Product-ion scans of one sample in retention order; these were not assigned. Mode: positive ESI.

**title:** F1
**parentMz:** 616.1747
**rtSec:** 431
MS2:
(141.066 195)
(144.091 222)
(221.147 201)
(336.955 204)
(375.842 189)
(406.772 193)
(434.185 181)
(435.193 210)
(440.812 219)
(440.967 184)
(467.956 184)
(469.339 181)
(470.529 207)
(497.142 314)
(498.152 222)
(499.149 427)
(523.050 178)
(525.310 195)
(528.118 222)
(542.147 228)
(543.154 287)
(555.176 305)
(556.173 364)
(557.160 4211)
(558.164 1335)
(559.166 234)
(614.186 756)
(616.175 9999)

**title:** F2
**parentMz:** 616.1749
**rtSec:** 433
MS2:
(129.099 77)
(147.074 75)
(256.317 84)
(301.948 76)
(405.072 75)
(406.700 86)
(408.887 75)
(411.854 88)
(463.082 76)
(493.480 76)
(498.152 360)
(499.148 111)
(499.244 86)
(511.159 100)
(543.153 194)
(543.269 75)
(544.142 167)
(546.395 76)
(555.173 177)
(556.170 141)
(556.297 77)
(557.161 3286)
(558.166 1532)
(558.362 75)
(559.171 381)
(598.164 128)
(614.182 533)
(616.175 9999)

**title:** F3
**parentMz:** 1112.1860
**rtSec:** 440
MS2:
(120.077 2383)
(129.105 2663)
(187.073 2290)
(199.109 2383)
(201.088 2242)
(215.137 3435)
(229.082 3037)
(232.100 2267)
(244.093 9999)
(246.110 2219)
(293.118 2617)
(340.151 2242)
(357.146 2173)
(358.155 3271)
(391.143 2477)
(411.231 2593)
(453.178 2219)
(488.234 2406)
(492.182 3108)
(554.275 2079)
(680.923 2873)
(714.262 2290)
(841.335 2639)
(860.754 2079)
(880.744 2173)
(933.446 2802)
(1011.194 2079)
(1086.413 2383)

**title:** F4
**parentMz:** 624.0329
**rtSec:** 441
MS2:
(393.969 340)
(413.977 236)
(455.987 238)
(475.993 219)
(477.988 570)
(540.005 1417)
(541.005 210)
(558.015 428)
(622.029 9999)
(624.030 288)

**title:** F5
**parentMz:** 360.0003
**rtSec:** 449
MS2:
(107.967 1003)
(160.906 1022)
(168.977 1290)
(186.228 1003)
(188.006 1057)
(199.099 1039)
(202.212 1165)
(202.945 1129)
(204.004 1003)
(205.999 1147)
(229.132 1147)
(231.088 1183)
(238.145 1165)
(239.976 1022)
(247.947 1039)
(279.126 1093)
(281.899 1022)
(286.034 1129)
(297.209 968)
(299.116 1022)
(301.928 1255)
(319.185 1057)
(321.214 1738)
(323.123 1003)
(337.217 1165)
(342.198 2114)
(358.226 9999)
(358.370 3835)

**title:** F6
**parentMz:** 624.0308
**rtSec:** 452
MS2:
(393.972 292)
(455.987 354)
(475.995 290)
(477.990 450)
(540.005 1317)
(558.014 472)
(622.029 9999)
(624.029 307)

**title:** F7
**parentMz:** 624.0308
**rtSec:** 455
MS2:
(393.969 253)
(413.977 221)
(455.986 282)
(475.993 396)
(477.989 505)
(540.006 1274)
(558.014 436)
(622.028 9999)

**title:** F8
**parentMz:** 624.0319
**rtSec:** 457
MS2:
(331.954 211)
(393.967 319)
(413.975 214)
(415.970 335)
(455.987 234)
(475.992 317)
(477.990 648)
(540.004 1428)
(541.007 227)
(558.015 496)
(622.028 9999)
(624.032 267)

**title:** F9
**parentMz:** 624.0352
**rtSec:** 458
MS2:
(393.971 315)
(413.979 259)
(415.971 235)
(455.984 259)
(475.991 276)
(477.989 533)
(540.006 1319)
(558.017 472)
(622.028 9999)
(624.031 236)

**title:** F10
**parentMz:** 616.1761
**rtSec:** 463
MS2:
(152.061 696)
(237.117 551)
(265.933 570)
(290.939 628)
(311.913 599)
(312.874 676)
(355.150 589)
(363.787 570)
(365.110 570)
(373.958 560)
(390.077 580)
(399.003 570)
(404.652 638)
(408.449 686)
(409.870 560)
(448.969 589)
(456.983 589)
(477.028 580)
(486.863 570)
(498.163 744)
(510.456 696)
(513.152 551)
(516.241 638)
(557.161 4357)
(558.167 1498)
(559.187 618)
(614.178 580)
(616.174 9999)

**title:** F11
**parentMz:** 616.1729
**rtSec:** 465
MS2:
(102.072 678)
(134.096 727)
(207.003 608)
(244.100 658)
(246.110 718)
(271.928 757)
(298.126 648)
(337.072 847)
(337.829 917)
(343.206 718)
(375.970 668)
(438.372 638)
(441.176 618)
(475.130 648)
(481.953 618)
(490.960 648)
(508.138 638)
(519.379 678)
(530.097 688)
(540.004 678)
(555.159 1605)
(557.158 4587)
(558.168 1445)
(558.215 658)
(559.175 718)
(595.863 727)
(614.177 1395)
(616.171 9999)

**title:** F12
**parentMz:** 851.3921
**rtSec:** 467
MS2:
(100.061 950)
(120.081 2293)
(141.100 1039)
(159.092 1064)
(186.122 1533)
(187.106 1470)
(213.798 925)
(230.067 900)
(259.109 1027)
(300.074 1229)
(352.130 938)
(371.174 963)
(400.245 938)
(437.190 9999)
(438.194 3713)
(439.195 1838)
(468.198 900)
(510.253 1229)
(583.669 938)
(607.006 1103)
(630.845 1216)
(649.313 938)
(744.370 1077)
(762.693 900)
(770.800 925)
(793.436 925)
(805.440 900)
(807.484 912)

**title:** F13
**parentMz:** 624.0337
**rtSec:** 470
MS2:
(393.972 335)
(413.976 209)
(455.988 302)
(475.993 332)
(477.989 505)
(540.005 1245)
(558.014 460)
(622.029 9999)
(624.036 243)

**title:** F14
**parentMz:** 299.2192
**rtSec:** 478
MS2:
(62.908 615)
(78.931 655)
(88.091 847)
(98.985 765)
(127.964 888)
(140.912 929)
(158.008 683)
(164.983 724)
(180.929 655)
(184.948 587)
(185.883 587)
(186.916 710)
(190.912 629)
(195.112 956)
(198.922 874)
(204.866 724)
(205.858 601)
(205.910 751)
(214.917 710)
(215.894 1188)
(232.922 738)
(233.086 683)
(235.068 970)
(235.132 751)
(247.827 724)
(252.941 629)
(276.909 601)
(299.219 9999)

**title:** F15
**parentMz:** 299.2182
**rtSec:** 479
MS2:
(99.951 1402)
(100.987 886)
(116.920 959)
(127.971 1015)
(131.001 996)
(157.898 1033)
(158.018 886)
(158.923 886)
(174.990 867)
(179.962 1125)
(186.924 1310)
(192.875 941)
(194.890 941)
(196.982 849)
(201.881 996)
(204.943 1015)
(206.036 904)
(207.957 904)
(228.933 867)
(232.919 1642)
(233.889 922)
(237.890 1052)
(244.810 886)
(250.875 941)
(253.033 867)
(253.945 978)
(282.327 978)
(299.218 9999)

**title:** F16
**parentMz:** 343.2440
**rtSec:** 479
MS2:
(101.951 237)
(130.996 230)
(136.927 180)
(146.895 183)
(156.138 170)
(159.018 220)
(160.977 247)
(165.006 183)
(170.923 173)
(183.075 237)
(184.205 177)
(186.219 687)
(189.093 200)
(196.859 177)
(202.216 403)
(204.940 173)
(214.917 190)
(223.911 250)
(240.843 177)
(250.916 233)
(252.084 227)
(255.815 203)
(263.052 237)
(267.131 183)
(295.191 180)
(320.880 177)
(323.051 187)
(343.245 9999)

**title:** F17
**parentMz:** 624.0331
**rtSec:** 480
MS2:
(393.970 262)
(415.972 221)
(455.987 298)
(475.993 375)
(477.989 574)
(540.005 1412)
(558.016 391)
(622.029 9999)
(624.032 305)

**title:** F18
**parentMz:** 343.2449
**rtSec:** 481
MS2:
(62.994 126)
(98.104 119)
(133.105 119)
(135.041 119)
(138.931 143)
(151.005 124)
(158.990 132)
(170.928 121)
(171.009 132)
(176.992 139)
(182.913 157)
(184.202 225)
(186.220 494)
(186.929 132)
(202.215 395)
(216.923 121)
(230.928 117)
(240.843 139)
(246.210 130)
(253.920 115)
(258.898 124)
(268.072 113)
(268.845 137)
(273.147 124)
(340.181 128)
(340.890 148)
(341.346 141)
(343.244 9999)

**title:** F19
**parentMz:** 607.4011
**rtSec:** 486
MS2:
(123.061 55)
(213.086 55)
(277.091 64)
(281.024 66)
(400.244 62)
(454.828 51)
(483.360 58)
(597.457 58)
(607.400 9999)

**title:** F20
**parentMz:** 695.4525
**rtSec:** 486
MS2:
(226.144 74)
(228.130 65)
(231.097 63)
(276.065 69)
(282.926 71)
(284.005 70)
(342.027 80)
(374.359 75)
(376.989 66)
(389.716 65)
(400.252 68)
(430.994 71)
(440.353 66)
(450.806 75)
(451.008 70)
(455.172 68)
(470.500 78)
(511.206 65)
(528.016 65)
(537.888 67)
(539.652 76)
(594.144 77)
(596.762 85)
(602.007 69)
(608.423 73)
(662.688 77)
(673.062 83)
(695.453 9999)

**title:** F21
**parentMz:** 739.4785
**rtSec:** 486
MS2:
(110.075 156)
(126.060 118)
(129.103 226)
(136.073 122)
(183.153 120)
(191.052 110)
(219.124 117)
(226.150 164)
(243.149 110)
(283.132 117)
(373.151 134)
(432.714 120)
(439.180 124)
(440.223 175)
(440.708 125)
(471.212 131)
(496.296 115)
(498.702 127)
(550.716 111)
(556.227 134)
(600.726 129)
(622.034 198)
(635.693 133)
(639.955 118)
(652.990 120)
(729.835 129)
(737.365 118)
(739.480 9999)

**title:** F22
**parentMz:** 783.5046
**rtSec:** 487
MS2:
(103.055 203)
(104.053 330)
(120.081 420)
(129.103 514)
(130.051 215)
(158.091 287)
(159.087 275)
(200.137 233)
(226.111 266)
(231.112 427)
(287.892 233)
(288.118 218)
(344.143 351)
(498.307 203)
(501.324 260)
(536.274 309)
(538.225 233)
(549.064 248)
(563.234 257)
(580.869 215)
(622.019 269)
(627.375 227)
(660.405 281)
(666.100 209)
(676.500 206)
(686.366 218)
(756.938 206)
(783.505 9999)

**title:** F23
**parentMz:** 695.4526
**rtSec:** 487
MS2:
(101.065 104)
(136.918 85)
(147.093 83)
(175.088 119)
(175.125 112)
(197.124 91)
(201.126 97)
(269.044 91)
(280.134 83)
(300.253 86)
(340.864 95)
(344.397 83)
(360.054 103)
(369.002 88)
(370.047 124)
(453.162 143)
(470.962 101)
(488.304 89)
(502.249 88)
(541.795 107)
(562.525 97)
(564.897 92)
(576.044 94)
(579.670 91)
(608.320 86)
(622.017 137)
(636.039 127)
(695.452 9999)

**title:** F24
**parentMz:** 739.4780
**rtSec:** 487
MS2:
(91.052 159)
(110.070 243)
(120.081 265)
(129.104 219)
(159.078 253)
(196.876 168)
(216.097 161)
(259.087 178)
(303.132 164)
(306.123 154)
(349.186 156)
(386.125 147)
(414.216 154)
(430.961 185)
(476.784 156)
(527.881 185)
(531.353 152)
(535.007 152)
(546.312 152)
(562.889 154)
(563.852 164)
(611.668 159)
(630.355 156)
(632.385 149)
(670.241 147)
(703.907 156)
(735.367 152)
(739.478 9999)

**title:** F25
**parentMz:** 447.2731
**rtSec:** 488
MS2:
(100.995 1037)
(102.068 893)
(103.903 973)
(120.951 973)
(133.087 1738)
(139.050 909)
(177.111 1037)
(186.217 893)
(211.144 973)
(214.885 973)
(260.996 1084)
(285.994 957)
(290.926 941)
(297.041 1100)
(298.906 1037)
(309.129 925)
(312.895 941)
(341.876 973)
(381.684 909)
(391.152 1100)
(396.978 989)
(403.248 1037)
(419.148 973)
(424.310 925)
(444.268 1307)
(445.275 1835)
(445.313 2329)
(447.272 9999)

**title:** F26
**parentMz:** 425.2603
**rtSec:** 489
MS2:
(102.065 8593)
(120.046 3842)
(135.031 3658)
(136.965 4084)
(143.002 3596)
(151.973 4329)
(152.993 3719)
(159.895 4329)
(171.004 4084)
(176.984 4267)
(195.123 3719)
(197.919 3535)
(228.830 4145)
(235.105 3719)
(277.090 3535)
(309.909 3535)
(314.205 3474)
(314.858 4022)
(324.362 3535)
(324.914 4571)
(333.170 3780)
(341.127 7864)
(354.329 3535)
(358.899 3719)
(381.466 4390)
(403.736 3535)
(422.752 6400)
(425.257 9999)

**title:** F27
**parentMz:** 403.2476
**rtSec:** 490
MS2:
(115.965 9999)
(117.959 6811)
(118.967 4855)
(119.954 4809)
(120.953 3332)
(131.975 7192)
(146.973 5761)
(161.971 3667)
(204.806 3808)
(225.931 3999)
(229.919 4094)
(252.922 4238)
(274.927 4094)
(310.964 3427)
(323.220 3857)
(337.194 4379)
(339.218 4379)
(341.241 5810)
(347.989 4047)
(353.937 4855)
(371.979 4809)
(375.961 4855)
(395.967 3713)
(397.967 4143)
(401.243 5429)
(401.283 8334)
(401.294 7953)
(403.248 6093)

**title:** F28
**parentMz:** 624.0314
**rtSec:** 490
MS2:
(393.970 321)
(455.987 321)
(475.993 368)
(477.988 528)
(540.005 1213)
(541.008 239)
(558.018 459)
(622.029 9999)
(624.030 225)

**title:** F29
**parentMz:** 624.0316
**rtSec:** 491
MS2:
(393.970 272)
(455.986 309)
(475.992 331)
(477.988 476)
(540.004 1183)
(558.014 432)
(622.028 9999)
(624.032 274)

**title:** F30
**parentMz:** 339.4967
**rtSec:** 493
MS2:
(127.013 2248)
(132.882 2248)
(134.069 2093)
(136.060 2170)
(137.131 2441)
(145.099 2131)
(146.956 2248)
(153.163 2441)
(161.052 2093)
(167.980 2170)
(178.076 2131)
(184.037 2325)
(184.202 3371)
(186.221 9999)
(187.229 2170)
(195.090 2480)
(200.199 6625)
(202.220 2170)
(204.895 2325)
(221.017 2636)
(233.062 2209)
(241.863 2170)
(255.308 2364)
(267.082 2248)
(280.851 2286)
(282.053 2325)
(296.190 2209)
(323.234 2829)

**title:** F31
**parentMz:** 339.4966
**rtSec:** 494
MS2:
(101.951 1428)
(112.996 1914)
(140.934 1400)
(170.182 1485)
(175.048 1658)
(179.097 1714)
(184.201 2885)
(184.226 1658)
(184.991 1743)
(186.220 9999)
(186.897 1628)
(187.223 2600)
(189.973 1600)
(198.184 1428)
(200.200 1800)
(202.210 1515)
(207.054 1515)
(212.197 1485)
(232.846 1800)
(234.925 1828)
(236.933 1428)
(248.953 1743)
(248.981 1658)
(251.083 1457)
(257.095 1571)
(275.038 1857)
(310.361 1714)
(319.182 1485)

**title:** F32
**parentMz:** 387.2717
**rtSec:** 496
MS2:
(132.087 1174)
(132.995 1050)
(158.938 1246)
(168.938 997)
(174.919 997)
(196.934 978)
(201.123 1085)
(215.977 1014)
(228.996 1210)
(255.992 978)
(261.933 1085)
(265.040 978)
(279.878 1085)
(291.918 1317)
(298.999 1067)
(313.800 1067)
(321.095 1406)
(323.087 1406)
(341.883 997)
(343.113 1459)
(344.767 978)
(347.681 978)
(377.001 1299)
(382.827 1067)
(384.765 1282)
(385.230 1192)
(385.304 1121)
(387.271 9999)

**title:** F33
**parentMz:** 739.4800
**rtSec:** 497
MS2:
(101.073 1162)
(117.960 1059)
(119.078 1042)
(120.080 2016)
(129.104 1880)
(140.144 1059)
(201.089 1213)
(201.126 1025)
(204.078 1094)
(241.090 1094)
(313.268 1025)
(346.139 1059)
(358.243 1128)
(360.171 1025)
(380.122 1025)
(410.712 1179)
(417.735 1128)
(445.236 1094)
(446.194 1196)
(513.986 1094)
(527.273 1128)
(530.592 1077)
(537.924 1042)
(546.861 1094)
(560.389 1042)
(639.975 1094)
(691.626 1042)
(739.474 9999)

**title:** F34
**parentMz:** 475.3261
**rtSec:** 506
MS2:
(91.052 997)
(95.083 1065)
(105.069 1804)
(159.113 1014)
(162.945 1048)
(201.155 1031)
(216.062 1289)
(219.210 962)
(247.949 1134)
(263.231 980)
(276.979 1203)
(306.275 1306)
(313.874 1031)
(318.862 1065)
(322.115 980)
(334.370 962)
(337.094 997)
(337.272 9999)
(338.279 1632)
(339.873 1014)
(355.822 962)
(367.944 1014)
(370.139 2130)
(380.767 962)
(388.150 1014)
(396.800 962)
(430.887 1031)
(475.325 6015)

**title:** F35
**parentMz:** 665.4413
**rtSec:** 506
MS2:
(104.106 1608)
(105.112 779)
(139.128 779)
(159.073 718)
(196.103 682)
(268.102 695)
(275.197 804)
(293.924 767)
(294.187 706)
(302.932 755)
(304.058 706)
(337.211 1108)
(378.181 743)
(415.035 865)
(417.947 779)
(437.247 706)
(449.108 718)
(476.984 767)
(478.925 718)
(492.133 706)
(515.097 695)
(580.433 792)
(581.699 779)
(622.028 5810)
(623.029 938)
(624.114 695)
(640.675 779)
(665.441 9999)

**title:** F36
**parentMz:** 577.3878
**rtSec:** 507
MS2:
(99.991 599)
(101.105 528)
(131.103 554)
(166.089 528)
(171.040 814)
(180.964 501)
(245.130 572)
(280.108 617)
(313.274 859)
(321.190 537)
(323.864 528)
(324.925 688)
(339.998 599)
(344.383 519)
(373.189 528)
(388.887 492)
(389.072 546)
(408.666 510)
(433.414 572)
(449.466 546)
(480.045 599)
(480.970 528)
(507.250 590)
(509.763 519)
(521.345 554)
(565.995 528)
(566.062 528)
(577.389 9999)

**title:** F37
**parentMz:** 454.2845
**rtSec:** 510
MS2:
(109.103 619)
(123.116 404)
(124.082 532)
(139.053 525)
(160.923 471)
(177.109 410)
(214.115 498)
(233.068 713)
(239.239 1185)
(242.976 451)
(251.080 410)
(257.246 505)
(267.926 552)
(282.280 498)
(286.169 464)
(310.860 437)
(313.272 4973)
(314.280 794)
(337.657 485)
(342.248 639)
(347.915 464)
(409.000 410)
(413.905 417)
(430.771 491)
(451.268 1232)
(451.771 760)
(452.284 821)
(454.280 9999)

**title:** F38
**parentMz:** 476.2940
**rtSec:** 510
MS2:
(100.955 324)
(102.062 329)
(124.081 373)
(133.086 539)
(144.077 314)
(163.149 373)
(166.082 377)
(176.066 373)
(189.074 334)
(221.137 461)
(226.866 363)
(234.898 353)
(271.151 319)
(277.092 348)
(289.164 324)
(306.283 539)
(313.289 451)
(337.275 809)
(351.132 397)
(369.144 461)
(387.149 466)
(405.161 388)
(429.263 334)
(451.295 451)
(473.286 574)
(473.787 863)
(474.283 804)
(476.294 9999)

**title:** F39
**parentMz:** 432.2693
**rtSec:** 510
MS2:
(56.080 442)
(124.078 498)
(133.038 421)
(133.083 708)
(139.053 442)
(144.072 456)
(145.010 729)
(160.984 477)
(223.012 428)
(233.068 484)
(240.097 449)
(240.127 428)
(249.185 428)
(259.032 449)
(272.076 414)
(281.913 414)
(313.208 582)
(313.938 435)
(322.143 421)
(362.843 414)
(369.136 554)
(407.740 449)
(409.237 421)
(428.424 421)
(429.250 862)
(429.761 1578)
(430.266 1094)
(432.266 9999)

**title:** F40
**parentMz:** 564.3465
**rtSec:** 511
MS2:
(104.108 1143)
(124.083 1434)
(144.075 701)
(146.977 1273)
(215.136 679)
(228.975 647)
(233.078 766)
(246.050 777)
(269.913 626)
(286.139 669)
(293.982 895)
(361.267 820)
(386.990 701)
(388.263 647)
(400.814 626)
(401.865 658)
(402.166 658)
(427.452 701)
(433.220 701)
(466.188 626)
(473.275 647)
(480.791 690)
(484.669 820)
(490.228 647)
(507.259 2212)
(523.428 637)
(561.838 690)
(564.347 9999)

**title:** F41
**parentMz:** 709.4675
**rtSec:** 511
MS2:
(622.023 54)
(709.470 9999)

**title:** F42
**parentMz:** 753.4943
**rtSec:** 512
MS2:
(104.104 82)
(637.377 57)
(753.495 9999)

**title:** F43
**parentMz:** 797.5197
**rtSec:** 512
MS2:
(104.105 118)
(120.080 80)
(136.069 122)
(141.107 94)
(184.076 88)
(186.927 78)
(226.079 97)
(286.146 78)
(303.181 75)
(316.988 75)
(337.266 75)
(342.143 88)
(376.190 77)
(403.192 103)
(422.091 75)
(499.223 93)
(514.551 76)
(526.661 77)
(529.781 76)
(535.748 78)
(560.361 87)
(637.370 83)
(667.364 83)
(668.372 79)
(735.912 89)
(759.931 77)
(770.816 84)
(797.520 9999)

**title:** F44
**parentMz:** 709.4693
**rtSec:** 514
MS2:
(183.166 50)
(451.139 53)
(709.468 9999)

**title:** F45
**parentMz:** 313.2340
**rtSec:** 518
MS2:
(118.971 845)
(119.933 1141)
(124.996 1022)
(131.001 1022)
(136.933 1348)
(141.019 829)
(156.180 963)
(158.039 889)
(166.940 1037)
(167.063 963)
(184.075 1570)
(185.073 815)
(186.221 1555)
(187.068 1008)
(192.881 829)
(192.958 1348)
(208.002 978)
(210.975 1733)
(228.040 859)
(236.989 874)
(240.127 829)
(244.025 845)
(251.071 889)
(256.012 829)
(267.720 963)
(267.935 889)
(277.148 963)
(313.234 9999)

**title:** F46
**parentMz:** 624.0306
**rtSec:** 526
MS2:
(393.970 207)
(455.985 278)
(475.993 258)
(477.988 526)
(540.005 1256)
(558.014 477)
(621.417 341)
(622.029 9999)
(624.034 286)

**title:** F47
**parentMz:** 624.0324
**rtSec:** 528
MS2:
(393.971 335)
(455.986 348)
(475.993 244)
(477.990 565)
(540.005 1296)
(558.015 485)
(621.414 318)
(622.029 9999)
(624.031 208)

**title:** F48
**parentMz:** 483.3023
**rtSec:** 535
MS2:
(104.107 1747)
(105.109 448)
(124.082 566)
(125.000 904)
(133.085 745)
(166.065 379)
(177.111 431)
(181.027 790)
(182.031 489)
(184.072 1799)
(186.079 428)
(233.069 431)
(240.098 1038)
(247.245 411)
(259.081 480)
(308.290 884)
(313.274 700)
(331.114 379)
(333.189 456)
(339.289 2500)
(340.291 1307)
(341.298 590)
(480.294 818)
(480.339 1853)
(480.799 794)
(481.298 411)
(481.347 631)
(483.302 9999)

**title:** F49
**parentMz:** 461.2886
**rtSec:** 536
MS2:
(104.106 403)
(135.004 355)
(144.074 344)
(152.103 414)
(174.075 414)
(176.990 575)
(177.113 484)
(242.080 344)
(245.028 403)
(257.143 376)
(260.155 366)
(280.111 403)
(287.157 333)
(313.015 484)
(333.184 693)
(399.232 387)
(415.124 360)
(417.236 1108)
(418.102 505)
(419.740 339)
(436.264 484)
(451.218 452)
(458.277 371)
(458.780 828)
(459.329 4538)
(461.289 9999)

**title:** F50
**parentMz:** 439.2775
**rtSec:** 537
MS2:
(97.101 244)
(102.068 244)
(124.079 489)
(133.086 447)
(150.048 447)
(152.059 267)
(155.012 477)
(174.068 248)
(177.110 286)
(229.988 256)
(251.072 353)
(266.283 9999)
(267.290 1969)
(268.295 650)
(277.097 541)
(282.846 289)
(284.293 2442)
(285.291 421)
(333.192 259)
(364.257 737)
(365.264 485)
(377.219 240)
(414.760 417)
(420.285 631)
(436.265 819)
(436.769 383)
(437.268 327)
(439.275 6796)

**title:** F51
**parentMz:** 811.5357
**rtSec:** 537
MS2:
(129.098 69)
(130.114 59)
(131.003 59)
(159.096 96)
(173.058 60)
(184.073 76)
(186.076 59)
(195.109 59)
(199.207 73)
(200.140 90)
(217.093 59)
(217.131 76)
(239.147 64)
(330.191 68)
(447.915 63)
(462.736 75)
(510.249 70)
(561.200 66)
(574.565 61)
(603.847 59)
(622.036 90)
(643.808 64)
(690.868 70)
(709.919 64)
(733.356 60)
(754.362 62)
(790.529 74)
(811.537 9999)

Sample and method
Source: Homo sapiens
Instrument: maXis
Study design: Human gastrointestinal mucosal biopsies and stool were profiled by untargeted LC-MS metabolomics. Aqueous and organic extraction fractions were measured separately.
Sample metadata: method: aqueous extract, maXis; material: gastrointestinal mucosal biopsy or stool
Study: Human dataset
Keywords: Human, Gastrointestinal tract
